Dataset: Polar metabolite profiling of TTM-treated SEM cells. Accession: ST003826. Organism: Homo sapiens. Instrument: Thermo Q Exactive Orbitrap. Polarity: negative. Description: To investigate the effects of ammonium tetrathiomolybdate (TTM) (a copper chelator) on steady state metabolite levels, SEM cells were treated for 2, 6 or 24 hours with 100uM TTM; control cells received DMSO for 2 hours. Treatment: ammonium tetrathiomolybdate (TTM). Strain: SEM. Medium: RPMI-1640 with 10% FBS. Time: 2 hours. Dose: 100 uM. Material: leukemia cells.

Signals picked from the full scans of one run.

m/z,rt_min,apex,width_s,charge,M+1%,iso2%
433.098,7.16,4.0e5,27,-,-,-
272.041,7.16,3.9e5,16,-,-,-
288.917,7.16,3.5e5,27,-,-,-
133.014,7.16,3.5e5,21,-,-,-
320.068,7.16,3.4e5,18,-,-,-
225.040,7.16,3.3e5,35,-,-,-
321.046,7.16,3.3e5,22,-,-,-
475.001,7.16,3.2e5,9,-,-,-
383.110,7.16,3.0e5,9,-,-,-
230.066,7.16,3.0e5,25,-,-,-
188.056,7.16,2.9e5,16,-,-,-
311.040,7.16,2.8e5,10,-,-,-
351.093,7.16,2.7e5,10,-,-,-
308.051,7.16,2.7e5,15,-,-,-
239.140,7.16,2.2e5,20,-,-,-
95.014,7.16,2.2e5,8,-,-,-
224.056,7.16,2.0e5,7,-,-,-
220.046,7.18,1.1e6,14,-,-,-
242.028,7.18,1.0e6,22,-,-,-
143.035,7.18,7.6e5,24,-,-,-
299.040,7.18,7.2e5,31,-,-,-
303.035,7.18,5.6e5,14,-,-,-
373.078,7.18,4.0e5,25,-,-,-
435.077,7.18,3.5e5,18,-,-,-
274.056,7.18,3.3e5,39,-,-,-
388.088,7.18,3.2e5,15,-,-,-
187.072,7.18,2.7e5,12,-,-,-
249.042,7.20,3.3e6,8,1,7,-
263.057,7.20,2.2e6,8,-,-,-
288.072,7.20,1.4e6,40,-,-,-
293.068,7.20,1.2e6,8,-,-,-
125.024,7.20,1.2e6,15,-,-,-
248.045,7.20,8.6e5,5,-,-,-
222.061,7.20,5.7e5,12,-,-,-
157.050,7.20,4.6e5,29,-,-,-
218.067,7.20,2.6e5,24,-,-,-
306.083,7.20,2.1e5,13,-,-,-
122.991,7.22,1.4e6,5,-,-,-
276.040,7.22,1.3e6,12,-,-,-
792.937,7.22,1.3e6,5,-,-,-
274.024,7.22,6.9e5,7,-,-,-
278.040,7.22,6.5e5,15,-,-,-
228.062,7.22,5.5e5,17,-,-,-
345.063,7.22,3.5e5,5,-,-,-
267.061,7.22,2.4e5,9,-,-,-
146.024,7.22,2.4e5,10,-,-,-
311.007,7.24,9.1e5,14,-,-,-
305.067,7.24,5.8e5,10,-,-,-
189.028,7.24,3.7e5,6,-,-,-
333.063,7.24,3.1e5,9,-,-,-
202.035,7.24,2.6e5,8,-,-,-
245.077,7.26,9.4e5,17,-,-,-
176.056,7.26,5.6e5,32,-,-,-
165.019,7.26,5.5e5,44,-,-,-
233.066,7.26,4.8e5,39,-,-,-
290.057,7.26,3.2e5,12,-,-,-
185.986,7.26,2.2e5,9,-,-,-
208.993,7.28,8.4e5,9,-,-,-
148.994,7.28,2.9e5,22,-,-,-
164.028,7.30,6.5e5,32,-,-,-
143.071,7.30,3.1e5,8,-,-,-
296.012,7.30,2.5e5,5,-,-,-
396.970,7.32,2.3e6,20,-,-,-
394.975,7.32,1.4e6,12,-,-,-
130.019,7.32,5.2e5,28,-,-,-
222.039,7.35,6.2e5,23,-,-,-
183.041,7.35,5.4e5,10,-,-,-
220.045,7.35,4.5e5,12,-,-,-
211.045,7.37,2.8e6,10,-,-,-
180.066,7.37,1.7e6,17,-,-,-
101.005,7.37,8.1e5,39,-,-,-
185.056,7.37,7.8e5,25,-,-,-
218.046,7.37,6.3e5,13,-,-,-
151.061,7.37,4.7e5,21,-,-,-
91.731,7.37,3.6e5,16,-,-,-
351.093,7.37,3.0e5,8,-,-,-
102.019,7.37,2.3e5,18,-,-,-
164.986,7.39,5.4e5,21,-,-,-
72.993,7.41,2.6e6,16,-,-,-
105.047,7.41,2.4e6,5,-,-,-
190.093,7.41,2.0e6,21,-,-,-
149.045,7.41,2.0e6,13,-,-,-
215.067,7.41,7.2e5,15,-,-,-
178.992,7.41,5.1e5,14,-,-,-
200.028,7.41,4.8e5,20,-,-,-
423.023,7.41,4.3e5,20,-,-,-
254.998,7.43,2.4e6,18,-,-,-
104.990,7.43,2.2e6,6,-,-,-
105.048,7.43,1.7e6,8,-,-,-
166.043,7.43,4.6e5,21,-,-,-
85.029,7.43,3.6e5,18,-,-,-
301.037,7.45,7.2e5,6,-,-,-
156.030,7.45,3.5e5,9,-,-,-
116.035,7.49,3.3e5,10,-,-,-
401.053,7.51,5.6e5,32,-,-,-
308.990,7.51,5.0e5,36,-,-,-
213.040,7.53,2.6e6,18,-,-,-
138.986,7.53,2.3e6,8,-,-,-
229.986,7.53,1.8e6,5,-,-,-
426.034,7.53,1.7e6,9,-,-,-
